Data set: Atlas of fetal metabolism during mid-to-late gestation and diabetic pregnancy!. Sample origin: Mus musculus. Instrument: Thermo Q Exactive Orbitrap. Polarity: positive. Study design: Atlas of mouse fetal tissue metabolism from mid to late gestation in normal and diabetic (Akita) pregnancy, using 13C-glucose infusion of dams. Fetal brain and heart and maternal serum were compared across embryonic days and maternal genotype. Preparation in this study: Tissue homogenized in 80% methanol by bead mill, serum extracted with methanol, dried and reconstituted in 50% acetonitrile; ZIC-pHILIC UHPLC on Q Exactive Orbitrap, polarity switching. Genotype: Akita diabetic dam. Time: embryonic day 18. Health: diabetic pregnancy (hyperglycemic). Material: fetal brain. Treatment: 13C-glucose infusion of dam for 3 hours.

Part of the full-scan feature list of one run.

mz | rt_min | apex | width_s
78.2795 | 1.51 | 1.7e5 | 22
750.5382 | 1.51 | 1.6e5 | 25
84.3961 | 1.51 | 1.5e5 | 18
729.5892 | 1.51 | 1.3e5 | 30
776.5550 | 1.51 | 1.3e5 | 15
91.2866 | 1.56 | 2.0e5 | 25
488.3574 | 1.56 | 2.0e5 | 21
78.5035 | 1.56 | 1.8e5 | 25
496.4201 | 1.56 | 1.7e5 | 27
72.0433 | 1.56 | 1.4e5 | 33
794.6013 | 1.56 | 1.4e5 | 27
424.3624 | 1.56 | 1.3e5 | 25
87.0628 | 1.56 | 1.3e5 | 12
81.0694 | 1.56 | 1.2e5 | 36
400.3049 | 1.62 | 2.3e5 | 21
279.1590 | 1.62 | 2.3e5 | 25
408.3678 | 1.62 | 2.1e5 | 27
226.2162 | 1.62 | 1.9e5 | 30
676.4906 | 1.62 | 1.9e5 | 27
532.3842 | 1.62 | 1.9e5 | 21
451.1637 | 1.62 | 1.9e5 | 21
380.3364 | 1.62 | 1.7e5 | 21
356.2786 | 1.62 | 1.7e5 | 15
196.1694 | 1.62 | 1.7e5 | 21
746.5676 | 1.62 | 1.7e5 | 33
70.8198 | 1.62 | 1.6e5 | 27
364.3414 | 1.62 | 1.6e5 | 30
306.2995 | 1.62 | 1.6e5 | 18
210.1850 | 1.62 | 1.5e5 | 30
149.1323 | 1.62 | 1.5e5 | 24
240.2316 | 1.62 | 1.3e5 | 27
468.3887 | 1.62 | 1.2e5 | 22
212.2006 | 1.67 | 2.2e5 | 33
280.3188 | 1.67 | 2.2e5 | 30
304.2476 | 1.67 | 1.9e5 | 25
280.2927 | 1.67 | 1.8e5 | 24
125.0961 | 1.67 | 1.6e5 | 27
118.0651 | 1.67 | 1.3e5 | 24
609.5193 | 1.67 | 1.3e5 | 21
135.1167 | 1.67 | 1.3e5 | 39
718.5718 | 1.67 | 1.2e5 | 27
81.6181 | 1.67 | 1.2e5 | 27
294.2060 | 1.67 | 1.0e5 | 27
85.1007 | 1.67 | 9.6e4 | 15
280.2301 | 1.72 | 2.2e5 | 21
280.1986 | 1.72 | 2.2e5 | 27
564.1945 | 1.72 | 2.2e5 | 21
563.3679 | 1.72 | 2.1e5 | 24
564.7054 | 1.72 | 2.1e5 | 24
563.4551 | 1.72 | 2.0e5 | 21
158.1537 | 1.72 | 1.6e5 | 18
280.2994 | 1.72 | 1.6e5 | 18
612.5370 | 1.72 | 1.5e5 | 24
224.2005 | 1.72 | 1.4e5 | 24
428.3728 | 1.77 | 2.3e5 | 21
436.1958 | 1.77 | 2.2e5 | 21
210.1486 | 1.77 | 1.7e5 | 36
256.2492 | 1.77 | 1.6e5 | 33
307.2371 | 1.77 | 1.6e5 | 24
563.7383 | 1.77 | 1.4e5 | 21
311.3050 | 1.77 | 1.4e5 | 61
438.2969 | 1.77 | 1.2e5 | 21
155.1064 | 1.82 | 2.2e5 | 39
272.2579 | 1.82 | 2.1e5 | 12
109.1013 | 1.82 | 2.0e5 | 33
398.3257 | 1.82 | 1.9e5 | 21
251.1850 | 1.82 | 1.5e5 | 15
585.5319 | 1.82 | 1.4e5 | 33
332.2793 | 1.82 | 1.0e5 | 15
177.1484 | 1.82 | 9.2e4 | 24
221.1646 | 1.87 | 2.1e5 | 12
388.2534 | 1.87 | 2.0e5 | 9
244.1906 | 1.87 | 1.7e5 | 12
200.1642 | 1.87 | 1.6e5 | 24
226.1798 | 1.87 | 1.1e5 | 36
194.1385 | 1.87 | 1.1e5 | 248
180.1016 | 1.87 | 1.1e5 | 12
480.3078 | 1.87 | 1.1e5 | 18
123.1168 | 1.87 | 8.2e4 | 15
169.1221 | 1.87 | 7.7e4 | 24
224.1641 | 1.91 | 2.1e5 | 12
117.0911 | 1.91 | 2.0e5 | 15
244.2268 | 1.91 | 1.7e5 | 12
83.0852 | 1.91 | 1.7e5 | 12
245.1857 | 1.91 | 1.4e5 | 9
89.0601 | 1.91 | 1.0e5 | 18
151.1115 | 1.91 | 9.7e4 | 9
203.1388 | 1.91 | 6.7e4 | 63
221.1696 | 1.96 | 2.3e5 | 21
192.2283 | 1.96 | 2.1e5 | 15
183.1016 | 1.96 | 7.8e4 | 19
292.2115 | 1.96 | 6.9e4 | 15
244.1539 | 2.01 | 2.3e5 | 9
193.1562 | 2.01 | 2.2e5 | 9
198.1486 | 2.01 | 1.9e5 | 27
200.1451 | 2.01 | 1.9e5 | 16
121.1012 | 2.01 | 1.9e5 | 15
143.1065 | 2.01 | 1.8e5 | 9
167.1065 | 2.01 | 1.7e5 | 21
185.1169 | 2.01 | 1.7e5 | 12
196.0966 | 2.01 | 1.6e5 | 9
158.1174 | 2.01 | 1.5e5 | 25
213.1593 | 2.01 | 1.2e5 | 12
111.1169 | 2.01 | 8.7e4 | 12
226.1434 | 2.01 | 5.0e4 | 19
260.1852 | 2.06 | 1.7e5 | 41
152.0471 | 2.06 | 1.2e5 | 126
217.1545 | 2.06 | 1.2e5 | 28
383.3261 | 2.11 | 1.5e5 | 49
343.3141 | 2.11 | 8.4e4 | 34
222.0792 | 2.11 | 7.2e4 | 45
275.1054 | 2.11 | 4.4e4 | 48
172.1159 | 2.17 | 1.5e5 | 261
146.1174 | 2.17 | 1.5e5 | 25
194.1174 | 2.17 | 1.4e5 | 223
162.0581 | 2.17 | 9.6e4 | 28
137.0807 | 2.17 | 7.5e4 | 25
197.0935 | 2.17 | 5.8e4 | 29
591.3630 | 2.17 | 5.3e4 | 28
101.0712 | 2.17 | 5.2e4 | 32
162.1123 | 2.17 | 3.4e4 | 54
171.1376 | 2.17 | 3.1e4 | 108
157.0858 | 2.17 | 2.8e4 | 38
462.2967 | 2.22 | 1.2e5 | 16
151.0963 | 2.22 | 9.8e4 | 25
130.0862 | 2.22 | 9.6e4 | 53
251.1023 | 2.22 | 9.4e4 | 32
125.0709 | 2.22 | 8.7e4 | 40
192.1325 | 2.22 | 8.6e4 | 28
168.1229 | 2.22 | 8.0e4 | 29
280.2158 | 2.22 | 6.2e4 | 32
445.1642 | 2.22 | 5.5e4 | 74
391.2835 | 2.22 | 5.3e4 | 134
164.0667 | 2.22 | 4.0e4 | 133
261.1888 | 2.22 | 3.9e4 | 25
179.0635 | 2.22 | 3.4e4 | 218
173.1284 | 2.28 | 1.9e5 | 29
423.1825 | 2.28 | 5.5e4 | 208
144.1018 | 2.28 | 4.8e4 | 35
208.1542 | 2.33 | 1.5e5 | 41
100.0761 | 2.33 | 1.4e5 | 32
136.0615 | 2.33 | 8.4e4 | 48
180.0653 | 2.33 | 4.1e4 | 45
193.1174 | 2.33 | 3.7e4 | 35
177.0319 | 2.33 | 3.0e4 | 32
579.3678 | 2.38 | 7.6e4 | 25
156.1018 | 2.38 | 6.2e4 | 92
235.0801 | 2.38 | 5.8e4 | 159
280.1369 | 2.38 | 5.3e4 | 16
72.0442 | 2.38 | 4.5e4 | 16
201.1919 | 2.38 | 4.2e4 | 19
224.1853 | 2.38 | 3.2e4 | 140
256.2208 | 2.38 | 2.9e4 | 25
332.3308 | 2.38 | 2.7e4 | 32
115.0755 | 2.38 | 2.5e4 | 61
388.1959 | 2.38 | 2.4e4 | 22
250.0505 | 2.43 | 1.8e5 | 190
86.0605 | 2.43 | 8.3e4 | 73
212.0115 | 2.43 | 5.9e4 | 16
212.0841 | 2.43 | 5.7e4 | 16
283.3376 | 2.43 | 4.9e4 | 22
277.1182 | 2.43 | 4.9e4 | 45
280.3179 | 2.43 | 4.6e4 | 22
189.1313 | 2.43 | 4.2e4 | 45
190.0496 | 2.43 | 4.2e4 | 54
155.0813 | 2.43 | 3.8e4 | 32
207.1238 | 2.43 | 2.9e4 | 130
143.0814 | 2.43 | 2.6e4 | 133
214.2525 | 2.43 | 2.4e4 | 16
174.0218 | 2.49 | 1.8e5 | 42
509.1838 | 2.49 | 5.4e4 | 38
265.0791 | 2.49 | 4.3e4 | 32
132.1019 | 2.49 | 4.3e4 | 35
206.0845 | 2.49 | 3.1e4 | 32
404.3264 | 2.54 | 1.5e5 | 19
127.0502 | 2.54 | 8.2e4 | 35
243.0972 | 2.54 | 7.4e4 | 32
159.1127 | 2.54 | 6.0e4 | 171
161.0919 | 2.54 | 4.7e4 | 38
476.1665 | 2.54 | 4.6e4 | 32
141.1021 | 2.54 | 3.1e4 | 29
160.0967 | 2.59 | 1.4e5 | 61
146.9802 | 2.59 | 8.6e4 | 51
150.0582 | 2.59 | 7.6e4 | 45
124.0525 | 2.59 | 5.8e4 | 23
304.2992 | 2.59 | 5.3e4 | 35
175.0477 | 2.59 | 3.0e4 | 26
154.0973 | 2.59 | 2.2e4 | 26
183.1015 | 2.59 | 2.1e4 | 83
199.1076 | 2.59 | 2.1e4 | 29
200.1279 | 2.59 | 1.9e4 | 76
239.1057 | 2.59 | 1.8e4 | 16
144.9820 | 2.65 | 1.9e5 | 64
154.0497 | 2.65 | 8.3e4 | 29
102.0553 | 2.65 | 4.7e4 | 42
170.0923 | 2.65 | 4.4e4 | 35
205.1263 | 2.65 | 2.6e4 | 51
274.1757 | 2.65 | 2.4e4 | 70
177.0657 | 2.65 | 2.2e4 | 26
123.0401 | 2.70 | 1.0e5 | 16
203.0482 | 2.70 | 3.6e4 | 48
136.0392 | 2.70 | 2.9e4 | 29
234.1333 | 2.75 | 1.5e5 | 57
123.0197 | 2.75 | 5.9e4 | 20
380.0863 | 2.75 | 5.7e4 | 48
262.0237 | 2.75 | 5.0e4 | 38
247.1730 | 2.75 | 4.9e4 | 48
209.0686 | 2.75 | 4.6e4 | 76
179.0475 | 2.75 | 3.4e4 | 45
157.0970 | 2.75 | 3.0e4 | 121
128.9535 | 2.75 | 2.2e4 | 51
518.3386 | 2.75 | 2.2e4 | 19
153.0861 | 2.75 | 1.8e4 | 16
116.0708 | 2.81 | 1.1e5 | 45
148.1330 | 2.81 | 6.0e4 | 35
147.0763 | 2.81 | 5.5e4 | 32
233.1494 | 2.81 | 3.8e4 | 48
146.0462 | 2.81 | 3.5e4 | 35
145.9805 | 2.81 | 3.2e4 | 38
146.0209 | 2.81 | 2.3e4 | 35
280.1284 | 2.81 | 2.1e4 | 29
146.0319 | 2.81 | 1.7e4 | 22
196.0803 | 2.81 | 1.6e4 | 35
309.3257 | 2.86 | 1.1e5 | 48
212.1270 | 2.86 | 7.7e4 | 16
142.0862 | 2.86 | 4.8e4 | 140
115.0504 | 2.86 | 3.9e4 | 26
206.0479 | 2.86 | 3.3e4 | 89
434.3349 | 2.86 | 2.9e4 | 48
147.0263 | 2.86 | 2.3e4 | 19
232.1915 | 2.86 | 2.0e4 | 54
247.1286 | 2.86 | 2.0e4 | 44
186.1235 | 2.86 | 1.7e4 | 23
193.0946 | 2.91 | 1.0e5 | 98
282.1484 | 2.91 | 4.4e4 | 22
259.1648 | 2.91 | 3.9e4 | 70
236.1675 | 2.91 | 3.3e4 | 44
146.0070 | 2.91 | 3.1e4 | 42
266.1383 | 2.91 | 2.7e4 | 42
280.3884 | 2.91 | 1.6e4 | 22
655.3338 | 2.91 | 1.5e4 | 16
286.1028 | 2.97 | 1.3e5 | 35
189.1232 | 2.97 | 8.8e4 | 57
282.4071 | 2.97 | 8.3e4 | 35
271.0741 | 2.97 | 5.8e4 | 38
282.3433 | 2.97 | 3.3e4 | 16
283.1565 | 2.97 | 2.4e4 | 22
216.0665 | 2.97 | 1.9e4 | 60
261.1442 | 2.97 | 1.7e4 | 41
170.0810 | 2.97 | 1.7e4 | 57
281.2947 | 3.02 | 8.6e4 | 48
168.0654 | 3.02 | 7.4e4 | 32
122.0813 | 3.02 | 4.5e4 | 165
154.0608 | 3.02 | 3.8e4 | 35
297.1440 | 3.02 | 2.6e4 | 61
204.0324 | 3.02 | 2.3e4 | 29
109.0320 | 3.02 | 2.1e4 | 25
145.0971 | 3.02 | 2.0e4 | 61
150.0549 | 3.02 | 1.9e4 | 19
279.1336 | 3.02 | 1.8e4 | 32
308.0847 | 3.02 | 1.6e4 | 22
260.1601 | 3.07 | 4.4e4 | 47
462.1500 | 3.07 | 2.7e4 | 41
305.0851 | 3.07 | 2.7e4 | 38
269.1604 | 3.07 | 2.3e4 | 48
204.0864 | 3.07 | 2.3e4 | 89
219.1337 | 3.13 | 1.1e5 | 44
312.1296 | 3.13 | 1.0e5 | 44
169.0606 | 3.13 | 7.8e4 | 44
164.0374 | 3.13 | 7.2e4 | 44
254.1017 | 3.13 | 6.2e4 | 48
240.1017 | 3.13 | 5.0e4 | 41
256.0584 | 3.13 | 3.2e4 | 89
229.0818 | 3.13 | 2.3e4 | 35
148.0337 | 3.13 | 2.1e4 | 22
173.0807 | 3.13 | 2.0e4 | 92
151.0613 | 3.18 | 2.0e5 | 38
224.0914 | 3.18 | 5.8e4 | 48
212.1160 | 3.18 | 2.8e4 | 35
212.0717 | 3.18 | 2.5e4 | 35
113.0712 | 3.18 | 1.8e4 | 38
232.1423 | 3.18 | 1.7e4 | 19
259.2821 | 3.18 | 1.5e4 | 16
185.1534 | 3.18 | 1.3e4 | 41
180.0443 | 3.18 | 1.3e4 | 41
206.0809 | 3.23 | 1.9e5 | 32
377.1449 | 3.23 | 3.8e4 | 41
219.0185 | 3.23 | 3.1e4 | 38
189.1133 | 3.23 | 2.8e4 | 205
168.1018 | 3.23 | 2.3e4 | 38
90.0552 | 3.23 | 2.0e4 | 54
316.1499 | 3.23 | 1.6e4 | 38
180.0872 | 3.23 | 1.6e4 | 41
386.1663 | 3.23 | 1.4e4 | 25
220.1386 | 3.29 | 4.4e4 | 54
391.9597 | 3.29 | 2.1e4 | 54
273.1440 | 3.29 | 1.9e4 | 35
201.1118 | 3.29 | 1.7e4 | 25
87.0445 | 3.29 | 1.6e4 | 44
396.9154 | 3.29 | 1.5e4 | 38
212.1486 | 3.29 | 1.3e4 | 25
256.1652 | 3.34 | 1.2e5 | 160
165.0861 | 3.34 | 5.3e4 | 41
220.0966 | 3.34 | 5.0e4 | 32
342.2016 | 3.34 | 3.9e4 | 114
150.1123 | 3.34 | 3.2e4 | 67
156.9982 | 3.34 | 2.7e4 | 19
225.0901 | 3.34 | 2.2e4 | 28
191.1025 | 3.34 | 1.8e4 | 28
313.1332 | 3.34 | 1.4e4 | 28
231.1157 | 3.34 | 1.3e4 | 60
264.1589 | 3.34 | 1.3e4 | 22
223.1075 | 3.39 | 3.4e4 | 32
290.2684 | 3.39 | 2.4e4 | 108
365.2063 | 3.39 | 2.0e4 | 102
280.1620 | 3.39 | 1.5e4 | 44
157.0858 | 3.39 | 1.4e4 | 12
325.1428 | 3.39 | 1.4e4 | 22
132.0654 | 3.44 | 2.3e5 | 9
220.1088 | 3.44 | 2.3e5 | 44
453.1868 | 3.44 | 1.4e5 | 35
264.0814 | 3.44 | 5.2e4 | 38
220.0999 | 3.44 | 4.9e4 | 51
257.1124 | 3.44 | 4.9e4 | 41
228.2684 | 3.44 | 4.7e4 | 48
245.1178 | 3.44 | 4.4e4 | 41
311.1264 | 3.44 | 2.7e4 | 54
223.1246 | 3.44 | 2.6e4 | 48
427.1541 | 3.44 | 2.5e4 | 41
434.0379 | 3.44 | 2.3e4 | 73
221.0332 | 3.44 | 1.7e4 | 35
194.1749 | 3.44 | 1.7e4 | 60
415.2105 | 3.44 | 1.7e4 | 54
372.0771 | 3.44 | 1.5e4 | 28
136.0755 | 3.44 | 1.5e4 | 51
345.0762 | 3.44 | 1.4e4 | 19
262.1432 | 3.44 | 1.3e4 | 38
220.1064 | 3.49 | 2.0e5 | 47
246.1139 | 3.49 | 1.9e5 | 44
184.0966 | 3.49 | 1.8e5 | 54
276.1953 | 3.49 | 8.3e4 | 152
217.1182 | 3.49 | 7.5e4 | 51
390.2226 | 3.49 | 6.4e4 | 47
220.1352 | 3.49 | 6.3e4 | 44
479.1912 | 3.49 | 6.0e4 | 44
98.0234 | 3.49 | 4.6e4 | 47
346.0726 | 3.49 | 4.3e4 | 38
265.1754 | 3.49 | 3.7e4 | 41
88.0220 | 3.49 | 2.5e4 | 35
251.0772 | 3.49 | 2.4e4 | 28
191.0483 | 3.49 | 2.3e4 | 35
83.0489 | 3.49 | 1.7e4 | 28
268.1517 | 3.49 | 1.5e4 | 19
469.1954 | 3.49 | 1.5e4 | 19
135.0665 | 3.49 | 1.4e4 | 25
226.1799 | 3.49 | 1.2e4 | 35
221.1154 | 3.55 | 1.2e5 | 44
240.1419 | 3.55 | 6.7e4 | 139
269.1004 | 3.55 | 2.6e4 | 41
212.1361 | 3.55 | 2.5e4 | 35
480.2307 | 3.55 | 2.5e4 | 29
134.0099 | 3.55 | 1.9e4 | 16
242.0580 | 3.55 | 1.8e4 | 22
416.0272 | 3.55 | 1.8e4 | 76
242.1991 | 3.55 | 1.6e4 | 25
134.0680 | 3.55 | 1.6e4 | 16
477.2181 | 3.55 | 1.6e4 | 22
171.0996 | 3.55 | 1.5e4 | 44
536.1639 | 3.55 | 1.2e4 | 16
220.1556 | 3.60 | 2.2e5 | 41
220.2047 | 3.60 | 2.2e5 | 28
220.0284 | 3.60 | 1.6e5 | 16
324.0909 | 3.60 | 1.4e5 | 44
220.1264 | 3.60 | 1.3e5 | 44
220.1320 | 3.60 | 6.6e4 | 47
220.0746 | 3.60 | 6.4e4 | 35
242.1122 | 3.60 | 6.3e4 | 35
212.1754 | 3.60 | 5.7e4 | 19
178.0530 | 3.60 | 4.1e4 | 80
220.1645 | 3.60 | 3.8e4 | 41
323.0947 | 3.60 | 3.6e4 | 38
134.0439 | 3.60 | 1.8e4 | 22
118.0687 | 3.60 | 1.4e4 | 41
424.0500 | 3.60 | 1.4e4 | 22
135.0263 | 3.60 | 1.4e4 | 22
235.1176 | 3.60 | 1.2e4 | 19
245.0949 | 3.65 | 1.1e5 | 44
212.1275 | 3.65 | 9.5e4 | 35
90.0555 | 3.65 | 8.4e4 | 41
212.0105 | 3.65 | 5.9e4 | 38
114.0536 | 3.65 | 5.0e4 | 54
217.0821 | 3.65 | 3.9e4 | 48
302.3047 | 3.65 | 2.8e4 | 51
300.2890 | 3.65 | 2.5e4 | 57
128.0707 | 3.65 | 2.4e4 | 130
262.1924 | 3.65 | 2.3e4 | 35
223.0960 | 3.65 | 2.3e4 | 124
122.0601 | 3.65 | 1.7e4 | 73
247.1176 | 3.65 | 1.6e4 | 32
251.1597 | 3.65 | 1.3e4 | 25
